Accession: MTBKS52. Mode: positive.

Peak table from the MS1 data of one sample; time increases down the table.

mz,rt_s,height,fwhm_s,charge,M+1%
588.548,1003,2.9e1,3,-,-
548.513,1003,2.7e1,4,-,-
542.581,1003,1.8e1,9,-,-
541.562,1003,1.3e1,4,-,-
565.566,1004,2.6e1,5,-,-
508.489,1004,2.3e1,7,-,-
583.604,1004,2.3e1,6,-,-
655.590,1004,1.8e1,10,-,-
511.519,1004,1.3e1,6,-,-
592.584,1004,5.4e1,10,-,-
146.986,1004,4.3e1,11,-,-
538.541,1004,3.5e1,10,-,-
635.625,1004,3.4e1,4,-,-
603.573,1004,3.2e1,3,-,-
623.631,1004,3.0e1,12,-,-
524.525,1004,2.8e1,4,-,-
540.546,1004,2.6e1,4,-,-
663.661,1004,2.5e1,5,-,-
549.513,1004,2.1e1,4,-,-
518.475,1004,1.4e1,8,-,-
399.312,1004,1.3e1,3,-,-
745.738,1004,1.0e1,6,-,-
613.649,1004,8.8e0,3,-,-
750.710,1004,8.1e0,7,-,-
553.557,1005,3.0e1,3,-,-
686.652,1005,2.6e1,9,-,-
514.515,1005,1.5e1,5,-,-
552.550,1005,4.5e1,7,-,-
273.174,1005,3.4e1,8,-,-
526.542,1005,2.3e1,4,-,-
522.522,1005,2.2e1,3,-,-
705.577,1005,9.1e0,3,-,-
608.616,1006,5.2e1,17,-,-
662.667,1006,3.7e1,5,-,-
674.660,1006,3.1e1,9,-,-
569.572,1006,2.3e1,5,-,-
496.491,1006,2.0e1,10,-,-
443.342,1006,1.9e1,9,-,-
587.546,1006,1.6e1,8,-,-
685.644,1006,1.6e1,4,-,-
466.425,1006,1.5e1,4,-,-
158.970,1006,1.0e1,4,-,-
112.119,1006,8.1e0,6,-,-
636.640,1006,4.4e1,15,-,-
562.532,1006,3.0e1,5,-,-
577.557,1006,2.9e1,3,-,-
690.696,1006,2.4e1,6,-,-
716.697,1006,1.7e1,6,-,-
712.692,1006,1.2e1,5,-,-
590.570,1007,4.3e1,5,-,-
644.616,1007,3.2e1,3,-,-
563.535,1007,3.0e1,6,-,-
170.101,1007,1.4e1,5,-,-
438.392,1007,9.1e0,3,-,-
499.520,1007,8.7e0,4,-,-
576.555,1007,3.2e1,8,-,-
550.532,1007,3.1e1,7,-,-
665.682,1007,2.4e1,4,-,-
520.500,1007,1.9e1,4,-,-
629.588,1007,1.6e1,4,-,-
129.994,1007,1.4e1,12,-,-
183.198,1007,1.0e1,5,-,-
607.592,1008,3.4e1,7,-,-
661.647,1008,2.0e1,7,-,-
478.449,1008,9.1e0,5,-,-
568.586,1008,4.3e1,11,-,-
618.592,1008,4.3e1,2,-,-
607.602,1008,3.3e1,6,-,-
522.510,1008,2.5e1,5,-,-
399.302,1008,2.0e1,3,-,-
738.673,1008,1.2e1,4,-,-
594.605,1009,5.2e1,15,-,-
610.623,1009,3.9e1,5,-,-
547.507,1009,2.2e1,4,-,-
532.479,1009,2.0e1,4,-,-
355.294,1009,1.6e1,7,-,-
750.726,1009,1.2e1,4,-,-
634.633,1009,3.7e1,3,-,-
717.699,1009,1.4e1,5,-,-
407.330,1009,1.0e1,5,-,-
604.590,1010,4.7e1,5,-,-
581.595,1010,3.0e1,4,-,-
524.520,1010,2.3e1,5,-,-
684.654,1010,2.3e1,8,-,-
509.480,1010,1.3e1,3,-,-
513.530,1010,1.1e1,5,-,-
505.444,1010,9.1e0,3,-,-
757.690,1010,8.5e0,8,-,-
565.561,1010,3.1e1,5,-,-
676.681,1010,2.6e1,5,-,-
609.630,1010,2.2e1,4,-,-
560.520,1010,2.2e1,5,-,-
136.024,1010,1.4e1,5,-,-
554.572,1011,3.8e1,9,-,-
525.522,1011,2.0e1,5,-,-
515.433,1011,1.0e1,7,-,-
596.617,1011,3.7e1,10,-,-
602.567,1011,3.6e1,15,-,-
536.518,1011,3.3e1,7,-,-
633.616,1011,3.2e1,6,-,-
594.593,1012,5.9e1,14,-,-
548.517,1012,2.6e1,4,-,-
669.619,1012,2.2e1,3,-,-
635.641,1012,2.2e1,6,-,-
512.520,1012,2.0e1,5,-,-
102.094,1012,2.0e1,2,-,-
705.699,1012,1.9e1,4,-,-
718.748,1012,1.9e1,5,-,-
359.236,1012,1.5e1,6,-,-
582.596,1012,4.1e1,12,-,-
568.590,1012,3.6e1,4,-,-
590.567,1012,3.3e1,9,-,-
664.677,1012,3.3e1,10,-,-
182.199,1012,3.0e1,6,-,-
567.560,1012,2.9e1,10,-,-
621.622,1012,2.9e1,5,-,-
670.632,1012,2.4e1,6,-,-
492.470,1012,1.9e1,5,-,-
748.785,1012,1.1e1,4,-,-
503.409,1012,9.1e0,5,-,-
592.578,1013,5.2e1,4,-,-
550.541,1013,3.5e1,6,-,-
656.605,1013,2.0e1,3,-,-
506.473,1013,1.4e1,4,-,-
608.613,1013,5.5e1,8,-,-
566.565,1013,4.7e1,15,-,-
562.552,1013,3.2e1,4,-,-
540.561,1013,3.2e1,8,-,-
553.551,1013,2.6e1,8,-,-
111.023,1013,2.3e1,10,-,-
579.558,1014,3.4e1,5,-,-
644.607,1014,2.9e1,7,-,-
702.657,1014,2.8e1,5,1,71
215.134,1014,1.9e1,6,-,-
736.713,1014,1.5e1,5,-,-
129.997,1014,1.3e1,4,-,-
634.631,1014,4.5e1,8,-,-
636.639,1014,4.4e1,4,-,-
511.516,1014,1.2e1,4,-,-
129.991,1014,9.1e0,5,-,-
147.936,1014,8.1e0,4,-,-
648.628,1015,4.5e1,4,-,-
564.554,1015,4.1e1,14,-,-
526.544,1015,2.9e1,3,-,-
534.516,1015,2.7e1,6,-,-
522.512,1015,2.2e1,5,-,-
575.408,1015,1.4e1,3,-,-
752.704,1015,1.1e1,3,-,-
157.096,1015,8.1e0,5,-,-
490.448,1015,8.1e0,6,-,-
620.619,1015,5.1e1,5,-,-
566.574,1015,5.0e1,4,-,-
102.133,1015,4.9e1,13,-,-
618.594,1015,4.3e1,5,-,-
630.599,1015,3.4e1,5,-,-
646.622,1015,3.4e1,5,-,-
617.584,1015,2.5e1,2,-,-
535.498,1015,2.3e1,2,-,-
170.098,1015,1.1e1,6,-,-
259.162,1015,9.1e0,5,-,-
538.541,1016,3.5e1,9,-,-
662.652,1016,3.5e1,6,-,-
562.525,1016,2.9e1,3,-,-
591.571,1016,2.7e1,4,-,-
627.573,1016,1.7e1,4,-,-
569.593,1016,1.5e1,5,-,-
533.493,1016,1.4e1,6,-,-
519.466,1016,1.2e1,4,-,-
773.703,1016,8.1e0,9,-,-
604.577,1016,4.1e1,6,-,-
273.178,1016,3.6e1,5,-,-
674.647,1016,3.2e1,6,-,-
512.528,1016,2.0e1,5,-,-
523.503,1016,2.0e1,3,-,-
576.546,1017,3.7e1,6,-,-
710.656,1017,2.0e1,4,-,-
597.513,1018,1.4e1,3,-,-
124.089,1018,1.0e1,5,-,-
175.154,1018,4.2e1,3,-,-
221.181,1018,2.6e1,4,-,-
535.489,1018,1.9e1,3,-,-
393.329,1018,1.7e1,4,-,-
339.659,1019,5.5e1,6,-,-
431.339,1019,2.9e1,4,-,-
336.343,1019,2.9e1,3,-,-
390.314,1019,4.5e1,4,-,-
254.255,1019,4.1e1,4,-,-
212.200,1020,4.1e1,2,-,-
229.210,1020,3.9e1,5,-,-
242.220,1020,3.5e1,4,-,-
249.178,1020,4.3e1,4,-,-
340.785,1020,3.4e1,4,-,-
173.137,1020,3.2e1,3,-,-
227.184,1020,1.6e1,4,-,-
715.207,1020,9.1e0,4,-,-
175.155,1021,5.0e1,2,-,-
267.186,1021,4.9e1,3,-,-
192.149,1021,1.1e1,3,-,-
191.146,1021,2.1e1,3,-,-
526.450,1021,1.8e1,4,-,-
